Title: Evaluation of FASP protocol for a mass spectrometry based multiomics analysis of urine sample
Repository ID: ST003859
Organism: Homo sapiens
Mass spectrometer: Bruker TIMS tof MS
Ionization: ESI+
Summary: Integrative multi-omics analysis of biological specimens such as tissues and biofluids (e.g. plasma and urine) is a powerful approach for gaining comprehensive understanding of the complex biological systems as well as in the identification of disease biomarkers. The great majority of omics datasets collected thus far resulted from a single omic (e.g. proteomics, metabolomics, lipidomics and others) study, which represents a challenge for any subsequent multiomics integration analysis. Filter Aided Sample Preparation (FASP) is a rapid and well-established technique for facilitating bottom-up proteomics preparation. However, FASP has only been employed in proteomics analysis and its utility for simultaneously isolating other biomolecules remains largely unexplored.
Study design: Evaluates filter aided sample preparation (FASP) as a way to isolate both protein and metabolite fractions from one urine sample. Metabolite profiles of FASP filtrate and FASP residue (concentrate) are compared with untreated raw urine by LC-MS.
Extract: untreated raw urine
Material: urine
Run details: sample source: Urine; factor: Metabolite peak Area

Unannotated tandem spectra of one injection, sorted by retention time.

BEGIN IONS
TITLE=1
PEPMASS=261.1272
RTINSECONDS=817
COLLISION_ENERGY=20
41.138 7
43.017 35
44.786 7
46.830 7
121.779 7
130.972 34
143.362 7
147.032 7
160.400 7
160.986 32
163.284 7
198.285 7
202.445 7
226.059 7
230.270 7
261.127 100
END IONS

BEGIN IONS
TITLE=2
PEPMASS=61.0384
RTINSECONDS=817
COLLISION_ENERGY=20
40.977 100
55.193 100
END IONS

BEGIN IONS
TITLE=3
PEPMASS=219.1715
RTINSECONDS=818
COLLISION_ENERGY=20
55.054 21
57.076 23
115.052 22
121.998 7
132.933 7
135.064 31
143.844 8
147.116 35
164.864 7
203.137 47
219.172 100
END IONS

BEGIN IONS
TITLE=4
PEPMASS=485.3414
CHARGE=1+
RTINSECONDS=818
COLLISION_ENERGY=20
44.049 68
47.994 18
67.922 18
117.131 18
121.064 62
123.116 76
159.840 18
162.946 74
209.130 18
247.016 18
247.203 84
248.134 18
262.248 80
263.788 18
284.220 18
287.278 18
312.226 18
345.299 18
347.918 18
359.108 40
413.302 100
439.902 18
END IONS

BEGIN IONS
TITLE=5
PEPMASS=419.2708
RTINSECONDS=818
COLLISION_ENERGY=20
46.076 4
55.062 22
69.069 22
82.941 4
98.990 17
111.016 22
122.913 14
162.947 13
180.096 4
186.076 16
205.013 17
227.140 22
227.858 4
244.142 22
263.079 14
270.270 4
309.013 4
317.290 4
339.038 8
383.146 14
385.004 4
419.269 100
END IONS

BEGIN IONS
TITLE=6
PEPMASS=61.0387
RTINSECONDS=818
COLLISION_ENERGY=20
56.198 100
END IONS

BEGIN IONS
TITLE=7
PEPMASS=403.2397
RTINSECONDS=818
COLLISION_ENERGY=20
47.940 8
244.075 8
262.248 35
291.187 28
301.140 36
380.212 8
392.168 8
403.240 100
END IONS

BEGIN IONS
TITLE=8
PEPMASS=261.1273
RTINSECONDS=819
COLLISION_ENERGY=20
57.068 84
62.005 10
87.933 10
168.157 40
181.042 10
236.856 10
243.776 10
261.127 100
END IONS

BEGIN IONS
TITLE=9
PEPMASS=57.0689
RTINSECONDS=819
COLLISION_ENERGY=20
44.059 100
END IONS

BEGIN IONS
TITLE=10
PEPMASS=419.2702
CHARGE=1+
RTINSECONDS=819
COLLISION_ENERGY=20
41.038 21
109.099 29
150.103 5
155.063 16
165.792 5
192.171 5
198.203 5
247.986 16
248.238 26
248.733 5
312.365 5
314.898 5
317.075 14
337.164 18
343.750 5
361.159 24
361.197 22
363.246 11
368.091 5
371.209 5
375.238 30
419.271 100
END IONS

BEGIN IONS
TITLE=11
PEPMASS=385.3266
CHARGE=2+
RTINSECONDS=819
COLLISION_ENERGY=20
43.058 57
53.038 40
57.068 34
60.081 61
60.593 8
61.580 7
65.142 7
79.171 7
83.724 7
83.908 7
95.716 7
99.480 7
135.113 7
138.229 7
139.014 7
184.071 100
236.224 38
243.055 7
245.056 39
260.530 7
262.251 54
264.267 50
288.671 7
294.322 7
299.343 31
339.057 7
340.351 36
449.574 7
468.437 7
472.357 7
482.025 7
483.987 7
485.555 7
512.504 19
514.287 7
535.670 7
END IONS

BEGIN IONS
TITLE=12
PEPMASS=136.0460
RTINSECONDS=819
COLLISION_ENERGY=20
44.923 13
63.023 100
80.901 13
128.146 13
130.942 13
END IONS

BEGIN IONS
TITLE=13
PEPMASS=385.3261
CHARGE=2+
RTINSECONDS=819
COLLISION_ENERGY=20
47.313 9
57.068 100
64.875 9
77.038 96
79.934 9
84.447 9
96.234 9
123.098 36
124.991 11
125.389 9
127.545 9
140.312 9
152.170 9
158.107 36
173.517 9
177.875 9
185.519 9
190.996 9
199.491 9
203.919 9
207.671 9
214.250 9
240.038 29
244.097 10
260.916 9
264.271 53
265.268 57
270.025 44
314.809 9
317.917 9
357.577 9
368.314 9
371.670 9
388.191 22
404.381 9
425.977 9
END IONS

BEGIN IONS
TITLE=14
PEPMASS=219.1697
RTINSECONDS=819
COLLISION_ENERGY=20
51.022 40
55.054 32
69.033 28
77.920 7
87.022 29
101.920 7
148.988 35
175.146 32
203.919 7
215.850 7
219.173 100
END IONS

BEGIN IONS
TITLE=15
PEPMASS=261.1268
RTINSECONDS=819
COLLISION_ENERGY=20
44.857 6
61.124 6
64.892 6
89.334 6
92.536 6
105.036 6
105.068 21
106.071 18
112.965 22
115.656 6
134.836 6
167.835 7
171.054 6
173.062 7
189.042 6
189.345 6
198.285 6
205.976 6
234.405 6
261.127 100
END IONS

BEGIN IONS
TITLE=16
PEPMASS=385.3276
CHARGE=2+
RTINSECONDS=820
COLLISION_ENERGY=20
40.961 24
55.054 100
57.069 59
71.048 41
83.758 10
87.243 10
105.814 10
130.591 10
134.485 10
176.950 10
184.069 79
184.085 21
185.513 10
187.300 10
204.514 10
204.978 37
210.339 10
221.266 10
223.904 10
245.957 48
264.268 33
265.268 40
284.684 10
324.114 18
371.888 10
375.680 10
375.778 10
376.266 61
382.830 10
387.163 41
387.244 41
397.264 10
402.159 10
409.938 10
418.350 10
426.938 10
END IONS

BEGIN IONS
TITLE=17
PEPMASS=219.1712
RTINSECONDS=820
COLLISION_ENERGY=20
49.979 8
69.902 8
72.936 35
101.918 8
123.080 39
127.053 38
133.098 42
147.078 36
196.148 8
203.138 100
219.173 60
END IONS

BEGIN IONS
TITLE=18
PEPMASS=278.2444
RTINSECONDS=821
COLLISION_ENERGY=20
41.038 48
52.983 19
53.038 81
55.069 79
67.051 42
80.038 19
165.157 100
173.128 79
188.157 60
193.079 19
195.884 19
222.828 19
242.298 19
END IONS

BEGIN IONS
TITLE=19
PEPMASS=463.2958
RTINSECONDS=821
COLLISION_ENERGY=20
55.054 34
85.097 35
104.091 6
107.059 6
184.068 24
195.036 6
197.018 38
198.883 6
201.199 6
212.189 6
226.856 7
249.190 6
257.192 6
286.137 39
301.020 6
329.865 6
339.405 6
364.979 6
416.397 6
419.463 6
444.175 6
446.062 6
463.293 100
END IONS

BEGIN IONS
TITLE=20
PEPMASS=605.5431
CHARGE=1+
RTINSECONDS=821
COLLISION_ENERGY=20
72.021 6
129.974 6
133.928 6
154.989 6
172.824 6
184.072 14
274.949 15
295.845 6
327.318 6
327.835 35
332.216 20
342.304 17
362.803 6
382.234 6
415.353 6
419.283 6
442.993 27
515.800 6
543.317 11
544.458 6
574.603 6
593.124 6
598.434 6
605.539 100
END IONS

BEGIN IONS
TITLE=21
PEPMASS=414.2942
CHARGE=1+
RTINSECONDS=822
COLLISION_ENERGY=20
45.033 98
112.038 61
119.085 36
121.064 62
131.050 40
133.098 49
140.103 23
142.141 9
142.936 38
145.100 38
155.083 42
184.072 100
184.105 9
190.228 9
214.025 39
235.034 31
239.153 43
246.216 9
271.152 33
272.829 9
319.191 44
357.148 26
375.262 54
384.770 55
385.745 72
397.433 9
414.294 36
END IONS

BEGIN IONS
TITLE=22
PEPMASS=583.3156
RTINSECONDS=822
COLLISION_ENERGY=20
96.052 22
150.922 22
181.855 22
193.170 22
210.216 22
214.103 22
214.232 22
216.016 22
305.157 22
305.860 22
317.056 44
323.343 22
325.223 22
360.394 22
360.698 22
386.795 22
410.753 22
422.272 100
427.666 22
526.997 22
539.157 49
END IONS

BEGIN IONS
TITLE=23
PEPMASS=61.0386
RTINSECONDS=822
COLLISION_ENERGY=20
47.175 100
48.471 100
52.072 100
52.319 100
57.840 100
END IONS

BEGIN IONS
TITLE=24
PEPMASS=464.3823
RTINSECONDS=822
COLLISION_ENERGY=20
97.947 10
128.059 45
183.078 10
185.074 43
288.009 10
316.859 10
391.297 10
404.179 10
407.929 10
417.303 27
425.076 10
433.298 100
434.227 10
444.215 33
445.320 19
449.654 10
464.377 60
END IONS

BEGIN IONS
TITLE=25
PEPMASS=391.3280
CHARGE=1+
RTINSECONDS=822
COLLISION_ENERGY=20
40.961 80
41.038 71
66.062 18
120.844 18
155.006 41
164.917 61
184.070 59
184.087 22
212.831 18
215.111 22
236.230 18
265.273 45
276.099 18
278.282 100
283.736 18
303.212 24
310.135 76
325.203 71
345.875 18
354.374 71
355.274 18
370.441 18
376.162 18
387.148 18
END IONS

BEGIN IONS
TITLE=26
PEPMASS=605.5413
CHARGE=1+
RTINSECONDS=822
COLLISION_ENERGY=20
49.065 16
51.001 16
70.021 16
77.894 16
98.021 72
161.094 98
173.190 16
175.003 16
182.961 69
208.251 16
245.770 16
245.822 16
249.190 16
257.919 16
288.329 16
297.127 55
301.713 16
311.782 16
339.141 16
356.133 50
383.870 16
390.678 16
411.078 16
498.776 16
509.448 16
546.249 72
564.898 16
578.101 16
579.962 16
586.894 16
605.547 100
END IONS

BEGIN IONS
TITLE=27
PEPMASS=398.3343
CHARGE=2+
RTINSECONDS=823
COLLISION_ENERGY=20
45.033 26
45.039 24
45.073 19
53.040 27
55.052 28
57.069 85
60.081 31
61.036 19
72.076 13
90.044 23
121.064 35
124.997 28
135.064 23
165.092 24
166.059 19
168.944 17
184.072 100
200.235 5
262.246 12
263.259 14
264.265 40
283.172 17
304.219 17
318.105 54
319.099 23
337.161 19
337.739 5
339.219 12
349.344 5
359.386 5
402.787 5
405.450 5
481.052 5
485.101 5
488.486 5
496.795 5
END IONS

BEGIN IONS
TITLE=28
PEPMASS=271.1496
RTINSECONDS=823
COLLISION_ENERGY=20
40.043 15
43.017 54
43.057 56
45.948 15
73.922 15
84.910 15
90.994 15
91.006 15
123.938 15
143.979 89
148.990 69
161.082 57
184.995 100
198.976 15
212.175 15
249.925 15
END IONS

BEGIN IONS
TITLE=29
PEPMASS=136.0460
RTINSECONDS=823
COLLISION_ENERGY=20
44.857 90
48.716 90
49.279 90
74.051 90
74.984 90
83.899 90
88.812 90
102.211 90
113.442 100
117.284 90
128.246 90
END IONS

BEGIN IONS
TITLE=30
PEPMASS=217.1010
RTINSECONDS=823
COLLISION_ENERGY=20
75.938 33
80.892 33
162.958 33
169.061 100
172.886 33
END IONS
